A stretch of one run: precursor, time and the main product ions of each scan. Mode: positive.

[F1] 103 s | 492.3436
|Mass|Relative|
|---|---|
|86.098|2|
|125.000|1|
|163.016|2|
|183.043|1|
|229.003|3|
|301.139|1|
|363.168|1|
|373.218|1|
|429.320|18|
|433.269|4|
|436.173|5|
|473.264|7|
|473.346|29|
|475.302|2|
|489.318|31|
|492.345|100|

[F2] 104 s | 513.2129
|Mass|Relative|
|---|---|
|89.060|4|
|133.086|19|
|134.090|3|
|177.113|13|
|184.075|17|
|185.076|7|
|186.079|6|
|221.137|3|
|250.985|13|
|283.178|5|
|327.202|100|
|328.205|20|
|457.153|94|
|473.349|7|
|489.312|5|
|492.344|46|
|495.389|35|
|496.338|31|
|496.393|15|
|513.212|54|

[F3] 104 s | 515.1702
|Mass|Relative|
|---|---|
|184.074|4|
|186.077|3|
|250.985|15|
|327.201|31|
|328.206|12|
|393.184|4|
|457.149|86|
|492.346|18|
|495.392|13|
|496.342|11|
|496.386|11|
|512.414|100|
|513.214|32|
|513.274|3|
|513.310|3|
|513.418|64|
|515.172|46|

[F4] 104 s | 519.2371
|Mass|Relative|
|---|---|
|59.064|11|
|159.064|6|
|184.072|4|
|250.987|9|
|327.200|24|
|328.207|10|
|382.313|4|
|393.174|3|
|457.152|85|
|458.165|3|
|460.241|3|
|473.358|3|
|489.328|6|
|492.338|17|
|495.397|15|
|496.335|16|
|496.385|6|
|496.406|5|
|502.333|5|
|512.357|14|
|512.413|100|
|513.209|42|
|513.364|6|
|513.418|60|
|515.172|73|
|515.298|7|
|515.343|3|
|515.402|9|

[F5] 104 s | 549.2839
|Mass|Relative|
|---|---|
|59.063|31|
|146.981|8|
|327.201|4|
|327.289|15|
|457.155|10|
|473.263|29|
|512.410|19|
|513.208|7|
|513.419|15|
|515.176|13|
|519.247|4|
|532.195|3|
|532.335|100|
|549.283|99|

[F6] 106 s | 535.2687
|Mass|Relative|
|---|---|
|59.063|43|
|183.041|6|
|229.002|20|
|379.106|7|
|385.289|4|
|401.270|3|
|435.169|65|
|457.150|49|
|477.213|12|
|491.233|12|
|499.198|100|
|518.271|3|
|535.266|91|

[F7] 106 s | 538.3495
|Mass|Relative|
|---|---|
|184.072|47|
|229.003|10|
|259.013|8|
|379.112|5|
|435.169|42|
|457.149|27|
|465.175|4|
|477.221|9|
|491.235|11|
|499.195|79|
|518.264|4|
|521.228|3|
|535.269|100|
|535.360|4|
|538.346|70|

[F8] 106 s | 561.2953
|Mass|Relative|
|---|---|
|184.072|66|
|229.004|5|
|259.014|11|
|379.114|3|
|435.169|30|
|457.151|26|
|465.174|7|
|477.216|7|
|491.229|5|
|491.248|4|
|499.200|57|
|535.268|81|
|535.362|4|
|535.399|4|
|538.266|4|
|538.348|100|
|538.459|3|

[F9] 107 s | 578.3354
|Mass|Relative|
|---|---|
|88.113|40|
|102.128|7|
|184.073|37|
|229.001|5|
|259.009|10|
|385.288|8|
|435.171|38|
|457.147|26|
|465.170|4|
|477.220|10|
|491.234|17|
|491.309|4|
|499.199|60|
|499.368|7|
|501.186|9|
|502.265|6|
|521.265|4|
|535.273|77|
|535.340|4|
|535.415|4|
|538.298|4|
|538.351|100|
|561.260|12|
|561.297|18|
|561.342|9|
|561.389|15|
|561.426|8|
|578.338|68|

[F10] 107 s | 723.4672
|Mass|Relative|
|---|---|
|133.086|3|
|177.113|4|
|415.254|30|
|597.456|3|
|614.484|100|
|723.464|34|

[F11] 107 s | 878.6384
|Mass|Relative|
|---|---|
|415.254|21|
|614.482|100|
|723.465|81|
|878.639|20|

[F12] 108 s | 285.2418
|Mass|Relative|
|---|---|
|57.036|5|
|57.076|12|
|59.062|8|
|95.085|8|
|119.095|7|
|121.107|7|
|123.119|7|
|128.066|11|
|133.096|5|
|145.101|10|
|151.150|10|
|155.021|5|
|163.111|10|
|173.047|8|
|187.140|8|
|197.076|11|
|203.178|26|
|229.160|3|
|267.130|13|
|271.101|7|
|271.153|100|
|271.198|30|
|271.217|5|
|271.224|31|
|271.266|7|

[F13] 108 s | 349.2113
|Mass|Relative|
|---|---|
|71.062|3|
|133.104|3|
|135.117|6|
|147.117|3|
|151.098|6|
|221.127|3|
|223.151|3|
|236.152|3|
|253.222|5|
|271.113|8|
|271.148|11|
|271.164|6|
|271.201|7|
|271.229|8|
|285.062|6|
|285.162|4|
|285.185|4|
|285.204|3|
|285.231|3|
|287.236|4|
|299.190|7|
|305.237|3|
|305.254|5|
|305.268|3|
|314.283|3|
|322.183|10|
|322.273|65|
|349.212|100|

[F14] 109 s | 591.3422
|Mass|Relative|
|---|---|
|133.087|4|
|177.114|5|
|371.228|38|
|480.335|7|
|553.431|5|
|570.457|100|

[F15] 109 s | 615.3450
|Mass|Relative|
|---|---|
|89.061|5|
|133.086|22|
|134.090|5|
|177.112|12|
|178.115|4|
|221.140|3|
|327.204|3|
|371.227|29|
|415.255|35|
|416.258|45|
|480.340|7|
|533.339|4|
|553.430|4|
|570.458|100|
|591.385|59|
|598.461|9|
|615.343|10|

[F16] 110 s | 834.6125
|Mass|Relative|
|---|---|
|570.459|5|
|591.359|15|
|615.486|31|
|679.436|40|
|790.591|100|
|834.610|22|

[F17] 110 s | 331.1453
|Mass|Relative|
|---|---|
|91.056|8|
|92.058|3|
|119.088|4|
|133.066|3|
|149.023|14|
|150.030|8|
|151.095|7|
|205.097|7|
|205.109|4|
|206.091|4|
|219.117|3|
|220.124|64|
|223.151|6|
|235.148|100|
|313.140|4|
|314.150|5|
|319.269|4|
|319.292|7|
|331.150|14|

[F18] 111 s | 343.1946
|Mass|Relative|
|---|---|
|133.088|4|
|151.097|100|
|163.075|5|
|169.156|5|
|205.100|4|
|220.125|27|
|235.146|29|
|282.285|3|
|284.266|4|
|302.149|6|
|319.285|53|
|331.135|4|
|331.155|5|
|331.214|8|
|336.128|4|
|336.309|21|
|343.195|38|

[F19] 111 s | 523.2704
|Mass|Relative|
|---|---|
|59.063|6|
|125.001|8|
|184.074|100|
|327.291|9|
|492.347|20|
|510.357|65|
|523.274|12|

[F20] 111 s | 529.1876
|Mass|Relative|
|---|---|
|184.074|69|
|327.288|11|
|433.266|3|
|473.129|26|
|492.345|36|
|510.356|100|
|523.269|37|
|523.353|14|
|523.384|5|
|529.192|28|

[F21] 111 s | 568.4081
|Mass|Relative|
|---|---|
|184.074|13|
|492.344|7|
|510.356|100|
|568.409|11|

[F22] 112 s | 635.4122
|Mass|Relative|
|---|---|
|184.074|5|
|492.345|8|
|510.355|91|
|568.412|8|
|619.439|99|
|635.412|100|

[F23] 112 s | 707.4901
|Mass|Relative|
|---|---|
|177.112|3|
|503.309|21|
|619.440|3|
|635.415|6|
|702.536|100|
|707.487|19|

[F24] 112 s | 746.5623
|Mass|Relative|
|---|---|
|133.086|5|
|177.112|4|
|503.304|17|
|547.332|12|
|635.412|5|
|702.536|88|
|707.488|43|
|746.563|100|

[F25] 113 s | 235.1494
|Mass|Relative|
|---|---|
|57.073|39|
|101.062|22|
|123.049|8|
|135.080|6|
|179.096|10|
|179.105|12|
|190.078|17|
|205.100|51|
|220.127|100|

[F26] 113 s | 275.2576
|Mass|Relative|
|---|---|
|59.064|13|
|107.069|7|
|107.080|5|
|163.117|17|
|179.106|24|
|189.071|11|
|190.082|8|
|204.083|5|
|204.098|3|
|205.098|39|
|205.117|10|
|219.117|13|
|219.137|7|
|220.124|92|
|235.139|9|
|235.152|55|
|235.169|100|
|235.191|4|
|256.964|4|

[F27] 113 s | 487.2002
|Mass|Relative|
|---|---|
|147.020|4|
|159.019|4|
|165.030|22|
|183.042|23|
|220.127|4|
|229.001|59|
|235.164|4|
|341.266|28|
|379.109|12|
|435.169|100|
|435.296|3|
|487.201|12|

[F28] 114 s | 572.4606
|Mass|Relative|
|---|---|
|133.086|3|
|372.229|6|
|373.232|8|
|473.260|25|
|489.237|24|
|531.274|9|
|532.337|28|
|548.312|100|
|572.461|46|

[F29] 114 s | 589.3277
|Mass|Relative|
|---|---|
|59.063|6|
|373.236|3|
|473.264|6|
|489.235|6|
|532.335|8|
|548.309|31|
|572.459|27|
|575.312|8|
|575.416|100|
|589.323|28|

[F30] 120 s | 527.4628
|Mass|Relative|
|---|---|
|89.061|11|
|133.086|33|
|134.090|9|
|177.112|16|
|178.116|6|
|221.138|4|
|239.149|4|
|283.175|4|
|327.202|100|
|328.205|91|
|454.125|4|
|509.403|4|
|510.187|14|
|510.408|35|

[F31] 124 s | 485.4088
|Mass|Relative|
|---|---|
|284.177|3|
|285.179|8|
|286.185|5|
|377.092|4|
|433.152|100|
|468.388|3|
|479.331|3|
|479.404|16|
|485.410|22|

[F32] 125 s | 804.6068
|Mass|Relative|
|---|---|
|133.086|3|
|177.111|2|
|589.328|59|
|591.358|11|
|804.605|100|

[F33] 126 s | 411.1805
|Mass|Relative|
|---|---|
|133.065|19|
|191.179|40|
|289.250|17|
|311.229|5|
|311.242|7|
|329.197|8|
|329.245|100|

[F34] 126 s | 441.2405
|Mass|Relative|
|---|---|
|59.063|4|
|133.064|10|
|191.179|30|
|240.152|4|
|241.152|9|
|242.155|6|
|271.252|4|
|289.252|12|
|311.240|7|
|329.145|3|
|329.191|12|
|329.245|87|
|411.105|3|
|411.178|10|
|411.205|4|
|411.297|5|
|424.362|4|
|441.240|100|

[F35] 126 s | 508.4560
|Mass|Relative|
|---|---|
|88.112|3|
|147.020|8|
|165.030|6|
|223.052|6|
|241.064|5|
|271.203|4|
|279.117|6|
|321.028|53|
|335.178|8|
|377.092|100|
|378.095|4|
|379.096|8|
|433.155|73|
|434.160|3|
|435.156|12|
|489.216|60|
|491.224|12|
|506.244|10|
|508.456|4|

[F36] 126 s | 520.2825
|Mass|Relative|
|---|---|
|223.048|4|
|241.063|3|
|279.114|3|
|313.125|10|
|321.029|47|
|322.033|7|
|323.035|8|
|335.173|7|
|337.184|4|
|377.090|100|
|378.095|19|
|379.095|22|
|433.153|70|
|434.156|11|
|435.161|37|
|447.187|14|
|489.215|61|
|491.226|29|
|503.255|50|
|506.240|12|
|508.253|8|
|508.458|8|

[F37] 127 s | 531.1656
|Mass|Relative|
|---|---|
|119.086|100|
|133.065|26|
|235.148|8|
|243.102|5|
|263.128|13|
|279.123|3|
|307.119|13|
|377.091|6|
|397.201|22|
|411.181|18|
|433.155|6|
|489.215|6|
|491.224|3|
|503.253|6|
|531.163|7|

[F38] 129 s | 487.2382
|Mass|Relative|
|---|---|
|133.085|11|
|177.113|7|
|195.122|4|
|217.099|6|
|235.110|11|
|239.149|100|
|281.072|9|
|421.352|50|
|425.267|7|
|438.379|91|
|487.236|37|

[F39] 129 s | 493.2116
|Mass|Relative|
|---|---|
|147.019|5|
|165.031|4|
|215.143|4|
|223.052|9|
|239.149|3|
|241.065|4|
|271.208|6|
|279.115|10|
|321.028|39|
|335.177|14|
|377.092|82|
|421.355|7|
|433.155|100|
|438.381|12|
|487.237|8|
|487.363|13|
|489.215|48|

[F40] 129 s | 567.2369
|Mass|Relative|
|---|---|
|59.063|12|
|223.052|8|
|279.113|5|
|321.035|7|
|327.202|7|
|335.175|6|
|377.094|10|
|397.065|6|
|433.155|18|
|453.129|16|
|455.138|20|
|487.246|5|
|489.219|10|
|509.184|100|
|509.409|7|
|511.199|40|
|511.361|18|
|526.362|5|
|526.433|29|
|567.238|22|

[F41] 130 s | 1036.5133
|Mass|Relative|
|---|---|
|119.086|4|
|397.199|5|
|503.308|18|
|531.274|92|
|548.302|51|
|618.381|18|
|632.390|11|
|716.555|100|
|1036.514|32|

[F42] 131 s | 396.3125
|Mass|Relative|
|---|---|
|195.122|4|
|196.127|4|
|197.126|3|
|269.226|3|
|287.236|5|
|295.195|7|
|313.205|33|
|331.217|17|
|355.217|4|
|379.288|5|
|379.332|5|
|386.399|100|

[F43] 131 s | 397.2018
|Mass|Relative|
|---|---|
|119.085|30|
|135.081|3|
|195.125|3|
|196.125|4|
|197.129|5|
|203.181|4|
|263.128|6|
|269.227|5|
|287.234|9|
|288.243|4|
|295.190|6|
|296.199|3|
|313.204|80|
|314.208|16|
|331.213|55|
|332.220|8|
|355.226|6|
|373.222|4|
|379.283|7|
|379.318|3|
|379.341|5|
|380.284|3|
|386.343|4|
|386.400|100|
|397.204|28|

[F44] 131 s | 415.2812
|Mass|Relative|
|---|---|
|119.086|37|
|135.084|6|
|263.131|7|
|269.229|4|
|287.237|5|
|295.195|16|
|313.205|100|
|314.208|24|
|331.216|56|
|332.224|14|
|354.238|3|
|355.221|11|
|355.256|6|
|373.223|7|
|373.255|4|
|377.306|4|
|379.288|6|
|379.340|4|
|386.400|83|
|397.204|31|
|397.285|3|
|397.311|5|
|415.283|98|

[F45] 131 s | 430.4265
|Mass|Relative|
|---|---|
|263.121|4|
|295.192|8|
|296.199|3|
|313.205|69|
|314.206|12|
|331.214|51|
|332.218|7|
|354.237|3|
|355.213|6|
|355.244|7|
|371.302|3|
|373.216|3|
|373.238|7|
|373.259|4|
|374.225|3|
|377.333|3|
|379.286|7|
|380.288|4|
|386.402|36|
|395.315|4|
|396.262|2|
|396.364|3|
|397.205|15|
|397.291|2|
|397.370|3|
|415.216|15|
|415.283|76|
|430.424|100|

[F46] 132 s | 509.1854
|Mass|Relative|
|---|---|
|415.277|4|
|430.425|12|
|443.335|100|
|509.189|19|

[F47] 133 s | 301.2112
|Mass|Relative|
|---|---|
|149.024|97|
|301.211|100|

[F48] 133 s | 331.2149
|Mass|Relative|
|---|---|
|149.024|11|
|301.142|100|
|301.213|56|
|331.213|5|

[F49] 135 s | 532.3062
|Mass|Relative|
|---|---|
|119.086|13|
|120.089|5|
|369.302|5|
|399.306|27|
|401.268|15|
|428.373|100|
|473.263|14|

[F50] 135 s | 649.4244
|Mass|Relative|
|---|---|
|133.087|4|
|177.112|3|
|415.253|28|
|589.325|17|
|589.427|8|
|628.500|100|
|649.420|58|

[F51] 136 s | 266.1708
|Mass|Relative|
|---|---|
|59.052|30|
|97.063|5|
|115.072|9|
|121.100|12|
|123.085|24|
|141.028|3|
|141.074|9|
|150.026|20|
|183.153|4|
|231.122|10|
|231.160|16|
|266.173|100|

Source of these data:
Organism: Mus musculus
This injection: material: retinal tissue; time: 1 year old; method: QTOF positive mode; sex: male
Data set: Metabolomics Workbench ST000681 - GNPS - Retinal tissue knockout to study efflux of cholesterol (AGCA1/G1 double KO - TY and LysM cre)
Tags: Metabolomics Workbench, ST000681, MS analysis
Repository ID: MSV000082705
